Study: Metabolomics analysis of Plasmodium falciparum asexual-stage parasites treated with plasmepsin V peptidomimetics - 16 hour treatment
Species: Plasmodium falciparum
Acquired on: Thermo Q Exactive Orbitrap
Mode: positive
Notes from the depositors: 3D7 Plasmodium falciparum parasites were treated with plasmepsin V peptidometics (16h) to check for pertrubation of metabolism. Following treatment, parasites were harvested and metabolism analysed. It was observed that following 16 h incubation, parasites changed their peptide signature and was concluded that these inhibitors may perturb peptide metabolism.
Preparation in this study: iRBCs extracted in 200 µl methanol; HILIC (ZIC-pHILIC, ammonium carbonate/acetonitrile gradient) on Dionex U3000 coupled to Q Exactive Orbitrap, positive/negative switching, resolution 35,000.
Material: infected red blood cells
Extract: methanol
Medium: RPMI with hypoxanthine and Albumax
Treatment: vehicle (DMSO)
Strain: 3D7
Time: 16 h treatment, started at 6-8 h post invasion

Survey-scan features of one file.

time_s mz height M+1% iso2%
568 114.055 4.4e4 - -
569 343.197 2.5e5 22 -
570 231.185 5.5e4 - -
570 616.175 5.5e4 - -
570 360.255 5.2e4 - -
570 192.123 4.5e4 - -
570 294.154 4.3e4 - -
571 559.855 6.1e4 - -
571 528.854 5.2e4 - -
571 497.856 5.1e4 - -
571 225.098 2.4e5 - -
574 231.133 4.1e4 - -
575 696.818 6.5e4 - -
576 148.039 6.7e4 - -
576 99.091 5.3e4 - -
576 188.032 5.1e4 - -
576 199.216 4.5e4 - -
577 149.023 4.1e5 - -
577 186.123 8.5e4 - -
577 462.850 7.0e4 - -
577 236.072 7.0e4 - -
577 374.236 6.4e4 - -
577 340.191 5.8e4 - -
578 215.094 5.3e4 - -
579 464.333 9.7e4 - -
579 174.076 8.1e4 - -
579 316.014 8.0e4 - -
580 188.068 4.1e5 9 -
580 391.283 2.2e5 - -
580 219.097 1.9e5 - -
580 347.123 1.3e5 - -
580 104.070 1.1e5 - -
580 235.080 9.5e4 - -
580 915.787 7.1e4 - -
580 284.221 7.0e4 - -
580 203.102 6.6e4 - -
580 399.996 5.3e4 - -
581 212.074 7.9e4 - -
581 421.978 6.5e4 - -
583 225.131 1.1e5 - -
583 99.091 9.5e4 - -
584 239.080 2.2e5 - -
584 194.084 9.9e4 - -
585 250.042 2.4e5 - -
585 343.306 1.2e5 - -
585 418.200 1.2e5 - -
586 709.903 5.7e4 - -
586 200.085 4.4e4 - -
587 210.050 1.8e5 - -
587 195.122 1.3e5 - -
587 200.054 5.5e4 - -
588 244.111 3.0e5 - -
588 202.144 6.8e4 - -
588 404.183 2.1e5 - -
588 239.138 1.7e5 - -
589 348.973 1.6e5 - -
589 286.974 1.6e5 - -
589 667.913 6.7e4 - -
589 221.002 5.2e4 - -
590 110.035 2.0e5 - -
590 277.228 1.7e5 - -
590 159.002 1.1e5 - -
591 197.078 1.9e5 - -
591 279.158 1.7e5 - -
591 236.150 6.2e4 - -
592 349.264 3.5e5 - -
592 413.288 2.1e5 - -
593 239.146 3.0e5 - -
593 331.755 1.4e5 - -
593 410.973 6.9e4 - -
594 234.133 2.6e5 - -
595 175.001 1.9e5 - -
596 137.085 3.6e5 - -
596 137.002 3.5e5 - -
596 419.107 1.5e5 - -
597 200.128 2.9e5 - -
597 160.024 2.5e5 - -
597 99.091 1.5e5 - -
597 104.070 8.7e4 - -
598 138.038 7.9e4 - -
598 114.091 6.8e4 - -
598 417.940 6.6e4 - -
601 399.123 1.4e5 - -
602 268.140 3.9e5 - -
602 356.279 2.9e5 - -
602 349.766 2.2e5 - -
602 88.075 1.9e5 - -
602 702.978 1.7e5 - -
602 279.098 6.2e4 - -
602 370.114 6.3e4 - -
603 451.007 1.2e5 - -
604 239.052 4.0e5 - -
604 194.084 1.5e5 - -
604 815.694 1.3e5 - -
604 263.095 9.6e4 - -
604 284.220 7.1e4 - -
605 144.982 2.5e5 - -
605 510.177 1.7e5 - -
606 239.013 3.3e5 - -
607 195.122 8.3e4 - -
